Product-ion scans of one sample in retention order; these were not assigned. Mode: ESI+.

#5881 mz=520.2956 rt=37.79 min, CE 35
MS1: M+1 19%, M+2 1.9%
(179.0915, 15); (298.9126, 12); (341.1102, 469); (342.2353, 469)
(343.2202, 999); (360.1470, 26); (503.9946, 24)

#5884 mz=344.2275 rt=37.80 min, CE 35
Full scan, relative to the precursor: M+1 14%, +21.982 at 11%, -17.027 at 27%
(146.9735, 42); (163.0879, 10); (164.1135, 20); (165.0306, 63)
(181.0882, 11); (182.0850, 14); (327.1293, 999)

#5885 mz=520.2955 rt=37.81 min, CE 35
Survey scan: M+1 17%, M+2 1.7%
(177.0675, 26); (178.1056, 12); (341.1285, 553); (342.2888, 610)
(343.1875, 999); (360.2528, 31); (504.2238, 17)

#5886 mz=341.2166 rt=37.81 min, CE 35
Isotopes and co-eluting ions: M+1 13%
(102.9086, 440); (133.0941, 493); (146.9900, 999); (176.9865, 400)
(191.0965, 74); (221.0635, 134); (253.1302, 258); (265.1432, 71)
(297.2108, 155); (323.0734, 109)

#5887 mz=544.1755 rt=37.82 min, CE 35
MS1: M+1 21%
(333.0455, 89); (335.2427, 167); (379.2589, 93); (381.1973, 57)
(397.0564, 82); (411.2944, 63); (450.1816, 46); (508.2770, 286)
(525.1541, 120); (526.1115, 999)

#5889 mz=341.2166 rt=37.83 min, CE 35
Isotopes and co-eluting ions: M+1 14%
(103.0167, 442); (133.0369, 462); (147.0050, 999); (177.0461, 355)
(190.9829, 102); (221.0621, 163); (234.8965, 96); (253.1249, 289)
(297.1556, 178); (323.2034, 151)

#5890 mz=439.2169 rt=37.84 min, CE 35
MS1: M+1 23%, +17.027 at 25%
(313.2606, 130); (336.9911, 168); (341.9282, 161); (352.8845, 142)
(358.0035, 164); (395.2356, 245); (403.1248, 193); (411.2185, 136)
(421.0546, 999); (422.2524, 165)

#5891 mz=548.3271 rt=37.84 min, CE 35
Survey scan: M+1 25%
(176.9779, 24); (221.0300, 11); (234.9094, 13); (253.1673, 21)
(297.0887, 23); (341.1465, 999); (342.1246, 169)

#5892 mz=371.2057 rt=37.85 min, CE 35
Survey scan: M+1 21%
(133.0390, 731); (177.1094, 236); (209.1820, 907); (215.0901, 231)
(221.0598, 241); (297.2598, 452); (327.0401, 330); (329.2960, 205)
(334.9483, 407); (353.1543, 999)

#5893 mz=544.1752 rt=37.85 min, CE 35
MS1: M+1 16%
(333.1605, 81); (335.1808, 142); (379.0795, 102); (381.3078, 67)
(397.0478, 128); (411.2438, 105); (450.1666, 120); (459.2768, 62)
(508.2339, 415); (526.0189, 999)

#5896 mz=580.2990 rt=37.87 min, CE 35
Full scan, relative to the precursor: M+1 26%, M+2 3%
(189.0126, 18); (191.1602, 16); (234.9847, 42); (277.0128, 13)
(365.0976, 999); (491.2337, 20); (526.8404, 543); (544.8361, 13)

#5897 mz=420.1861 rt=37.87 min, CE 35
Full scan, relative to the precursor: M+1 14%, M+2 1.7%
(220.9337, 310); (258.9825, 701); (295.0096, 442); (360.0652, 288)
(397.0399, 466); (401.4112, 368); (402.3245, 831); (403.3924, 999)
(407.9092, 442); (410.8450, 300)

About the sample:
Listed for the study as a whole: Petroselinum crispum, blank sample
Instrument: LTQ-FT (Thermo Fisher Scientific)
Run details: tissue: shoot; organism: Petroselinum crispum; cultivar: Paramount
Title: LC-MS analysis of parsley
